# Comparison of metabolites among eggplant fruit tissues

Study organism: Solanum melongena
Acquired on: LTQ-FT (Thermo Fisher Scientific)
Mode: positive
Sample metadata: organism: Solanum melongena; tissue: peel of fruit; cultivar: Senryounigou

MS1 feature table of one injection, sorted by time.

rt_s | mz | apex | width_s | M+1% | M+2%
166 | 377.021 | 2.5e2 | 25 | - | -
169 | 1146.848 | 4.2e2 | 116 | - | -
172 | 810.396 | 1.3e3 | 28 | - | -
172 | 324.210 | 3.2e2 | 28 | - | -
175 | 378.016 | 1.0e3 | 31 | - | -
175 | 1141.663 | 6.1e2 | 68 | - | -
175 | 626.286 | 4.4e2 | 22 | - | -
175 | 190.015 | 2.8e2 | 50 | - | -
178 | 811.920 | 1.8e3 | 200 | - | -
181 | 469.339 | 2.9e2 | 28 | - | -
181 | 1103.542 | 2.7e2 | 22 | - | -
181 | 810.759 | 2.4e2 | 19 | - | -
185 | 266.233 | 9.2e2 | 78 | - | -
185 | 1494.599 | 7.7e2 | 25 | - | -
185 | 378.029 | 7.0e2 | 103 | - | -
185 | 249.206 | 6.8e2 | 19 | - | -
185 | 380.012 | 3.6e2 | 81 | - | -
185 | 304.648 | 3.4e2 | 85 | - | -
185 | 1147.854 | 3.2e2 | 19 | - | -
188 | 609.267 | 1.2e3 | 53 | - | -
188 | 376.019 | 1.1e3 | 103 | - | -
188 | 236.184 | 1.0e3 | 40 | - | -
188 | 391.273 | 4.7e2 | 87 | - | -
188 | 609.353 | 3.0e2 | 19 | - | -
191 | 608.274 | 9.3e2 | 84 | - | -
191 | 198.186 | 5.3e2 | 37 | - | -
191 | 1102.828 | 4.7e2 | 100 | - | -
191 | 1361.761 | 4.1e2 | 37 | - | -
191 | 1120.822 | 4.0e2 | 37 | - | -
191 | 570.326 | 3.9e2 | 25 | - | -
194 | 812.423 | 8.0e2 | 50 | - | -
194 | 540.593 | 2.7e2 | 34 | - | -
197 | 469.354 | 1.6e3 | 192 | - | -
197 | 235.184 | 1.2e3 | 34 | - | -
197 | 382.029 | 6.0e2 | 94 | - | -
197 | 236.178 | 2.9e2 | 47 | - | -
197 | 376.010 | 2.4e2 | 91 | - | -
200 | 1119.641 | 7.4e2 | 81 | - | -
200 | 249.202 | 3.5e2 | 63 | - | -
200 | 392.277 | 2.8e2 | 31 | - | -
200 | 379.032 | 2.4e2 | 18 | - | -
203 | 1118.772 | 1.4e3 | 25 | - | -
203 | 235.173 | 7.0e2 | 107 | - | -
203 | 381.029 | 2.1e2 | 19 | - | -
206 | 609.205 | 2.7e2 | 51 | - | -
209 | 551.330 | 5.6e2 | 94 | - | -
209 | 379.044 | 4.0e2 | 113 | - | -
209 | 378.055 | 3.2e2 | 78 | - | -
213 | 236.184 | 8.1e2 | 28 | - | -
213 | 294.264 | 7.9e2 | 66 | - | -
213 | 324.207 | 6.3e2 | 97 | - | -
213 | 607.266 | 4.8e2 | 44 | - | -
213 | 1103.791 | 4.2e2 | 72 | - | -
213 | 810.791 | 2.7e2 | 53 | - | -
213 | 625.303 | 2.5e2 | 78 | - | -
216 | 405.197 | 8.7e2 | 94 | - | -
216 | 224.186 | 4.9e2 | 100 | - | -
216 | 641.272 | 4.9e2 | 47 | - | -
216 | 811.329 | 4.5e2 | 128 | - | -
216 | 378.007 | 3.2e2 | 41 | - | -
219 | 552.355 | 8.3e2 | 81 | - | -
219 | 818.915 | 4.9e2 | 63 | - | -
219 | 811.945 | 3.2e2 | 19 | - | -
219 | 559.342 | 3.2e2 | 78 | - | -
222 | 810.898 | 1.2e3 | 69 | - | -
222 | 235.186 | 4.8e2 | 41 | - | -
222 | 1102.827 | 4.5e2 | 69 | - | -
222 | 1118.864 | 3.6e2 | 41 | 98 | -
222 | 377.032 | 3.5e2 | 94 | - | -
222 | 625.262 | 3.2e2 | 28 | - | -
225 | 308.001 | 4.5e2 | 103 | - | -
225 | 236.186 | 3.8e2 | 16 | - | -
225 | 377.022 | 2.9e2 | 38 | - | -
228 | 609.266 | 1.2e3 | 54 | - | -
228 | 391.274 | 4.7e2 | 47 | - | -
228 | 1361.262 | 4.2e2 | 79 | - | -
228 | 188.018 | 4.1e2 | 84 | - | -
228 | 405.454 | 4.0e2 | 160 | - | -
228 | 405.212 | 3.0e2 | 22 | - | -
228 | 810.505 | 2.6e2 | 38 | - | -
231 | 378.016 | 9.7e2 | 22 | - | -
231 | 236.184 | 9.6e2 | 53 | - | -
231 | 392.288 | 4.7e2 | 91 | - | -
231 | 1118.597 | 4.4e2 | 91 | - | -
231 | 1103.623 | 4.1e2 | 22 | - | -
231 | 189.015 | 3.6e2 | 75 | - | -
231 | 610.320 | 2.9e2 | 63 | - | -
235 | 550.829 | 4.4e2 | 66 | - | -
238 | 1146.717 | 5.6e2 | 60 | - | -
238 | 570.326 | 5.2e2 | 41 | - | -
238 | 1146.666 | 3.5e2 | 94 | - | -
238 | 391.263 | 2.6e2 | 44 | - | -
241 | 378.016 | 1.1e3 | 47 | - | -
241 | 436.343 | 1.1e3 | 91 | - | -
241 | 612.210 | 3.6e2 | 44 | - | -
241 | 304.628 | 2.1e2 | 41 | - | -
247 | 552.356 | 1.0e3 | 57 | - | -
247 | 811.945 | 2.7e2 | 28 | - | -
247 | 117.589 | 2.4e2 | 31 | - | -
250 | 1119.778 | 8.2e2 | 72 | 42 | -
250 | 540.593 | 3.6e2 | 28 | - | -
250 | 189.015 | 3.3e2 | 31 | - | -
250 | 379.033 | 3.2e2 | 22 | - | -
250 | 379.020 | 2.0e2 | 22 | - | -
254 | 551.365 | 4.5e2 | 22 | 64 | -
254 | 1119.602 | 4.3e2 | 72 | - | -
254 | 376.012 | 3.0e2 | 47 | - | -
254 | 117.590 | 2.6e2 | 31 | - | -
254 | 391.263 | 2.2e2 | 25 | - | -
257 | 609.267 | 1.2e3 | 65 | - | -
257 | 381.036 | 8.2e2 | 60 | - | -
257 | 189.015 | 3.8e2 | 28 | - | -
257 | 811.866 | 3.5e2 | 31 | - | -
257 | 609.332 | 2.4e2 | 12 | - | -
260 | 377.043 | 7.3e2 | 41 | - | -
260 | 391.276 | 4.5e2 | 25 | - | -
260 | 1147.720 | 2.6e2 | 35 | - | -
260 | 380.047 | 2.5e2 | 25 | - | -
260 | 469.339 | 2.3e2 | 69 | - | -
263 | 324.207 | 6.8e2 | 60 | - | -
263 | 1118.855 | 5.2e2 | 25 | - | -
263 | 380.013 | 3.2e2 | 22 | - | -
263 | 469.347 | 3.2e2 | 35 | - | -
263 | 377.048 | 2.9e2 | 94 | - | -
263 | 405.211 | 2.2e2 | 28 | - | -
266 | 379.039 | 1.5e3 | 61 | - | -
266 | 377.041 | 8.4e2 | 25 | - | -
269 | 540.612 | 1.4e3 | 31 | - | -
269 | 376.058 | 2.3e2 | 22 | - | -
272 | 436.343 | 8.5e2 | 35 | - | -
272 | 470.358 | 5.9e2 | 22 | - | -
272 | 379.030 | 3.0e2 | 47 | - | -
272 | 405.207 | 2.8e2 | 16 | - | -
272 | 304.648 | 2.7e2 | 13 | - | -
276 | 570.828 | 4.8e2 | 69 | - | -
291 | 423.955 | 4.0e3 | 19 | - | -
293 | 265.011 | 4.2e3 | 19 | - | -
293 | 425.953 | 3.8e3 | 17 | - | -
293 | 241.999 | 3.4e3 | 13 | - | -
295 | 562.313 | 2.0e3 | 28 | - | -
297 | 547.935 | 3.8e3 | 25 | - | -
297 | 265.006 | 2.8e3 | 19 | - | -
299 | 265.008 | 2.9e3 | 19 | - | -
299 | 192.063 | 2.9e3 | 19 | - | -
309 | 1212.780 | 3.0e3 | 17 | 105 | -
309 | 346.261 | 1.7e3 | 14 | - | -
309 | 378.045 | 6.5e2 | 17 | - | -
312 | 609.267 | 9.0e2 | 19 | - | -
312 | 810.370 | 9.0e2 | 17 | 109 | -
312 | 235.176 | 6.9e2 | 19 | - | -
312 | 376.048 | 6.1e2 | 17 | - | -
312 | 376.053 | 5.4e2 | 11 | - | -
315 | 609.296 | 1.7e3 | 17 | - | -
315 | 391.285 | 1.2e3 | 17 | - | -
315 | 376.019 | 1.0e3 | 11 | - | -
315 | 609.308 | 9.1e2 | 19 | - | -
315 | 810.943 | 7.1e2 | 11 | - | -
315 | 304.634 | 6.4e2 | 14 | - | -
318 | 235.181 | 4.3e3 | 22 | - | -
318 | 811.419 | 2.5e3 | 24 | - | -
318 | 376.029 | 1.3e3 | 14 | - | -
318 | 379.039 | 1.1e3 | 11 | - | -
318 | 235.183 | 1.1e3 | 21 | - | -
320 | 378.021 | 6.8e2 | 14 | - | -
323 | 1139.744 | 3.8e3 | 22 | 59 | -
326 | 206.885 | 3.4e3 | 7 | - | -
326 | 287.162 | 2.8e3 | 20 | - | -
326 | 569.829 | 1.1e3 | 12 | - | -
331 | 669.673 | 3.3e3 | 11 | - | -
331 | 584.713 | 2.4e3 | 13 | - | -
333 | 1046.500 | 3.9e3 | 11 | - | -
333 | 292.845 | 3.8e3 | 18 | - | -
333 | 710.676 | 2.9e3 | 9 | - | -
333 | 168.930 | 2.8e3 | 16 | - | -
333 | 630.689 | 2.4e3 | 9 | - | -
333 | 710.690 | 2.3e3 | 11 | - | -
333 | 752.636 | 2.1e3 | 9 | - | -
333 | 374.814 | 2.0e3 | 16 | - | -
333 | 458.785 | 1.9e3 | 11 | - | -
333 | 429.240 | 1.6e3 | 15 | - | -
333 | 1141.752 | 1.5e3 | 17 | - | -
333 | 626.666 | 1.4e3 | 11 | - | -
333 | 878.610 | 1.1e3 | 9 | - | -
333 | 374.794 | 9.6e2 | 11 | - | -
335 | 290.851 | 3.1e3 | 16 | - | -
335 | 458.756 | 2.9e3 | 16 | - | -
335 | 714.649 | 2.7e3 | 13 | - | -
335 | 374.800 | 2.6e3 | 20 | - | -
335 | 290.841 | 2.2e3 | 13 | - | -
335 | 542.711 | 1.7e3 | 13 | - | -
335 | 628.663 | 1.6e3 | 15 | - | -
335 | 626.640 | 1.4e3 | 9 | - | -
335 | 290.835 | 1.3e3 | 11 | - | -
337 | 542.738 | 2.1e3 | 11 | - | -
337 | 208.884 | 1.7e3 | 13 | - | -
339 | 168.930 | 3.3e3 | 8 | - | -
339 | 290.843 | 2.2e3 | 15 | - | -
351 | 235.181 | 3.8e3 | 11 | - | -
353 | 147.075 | 4.0e3 | 9 | - | -
353 | 378.035 | 3.9e3 | 13 | - | -
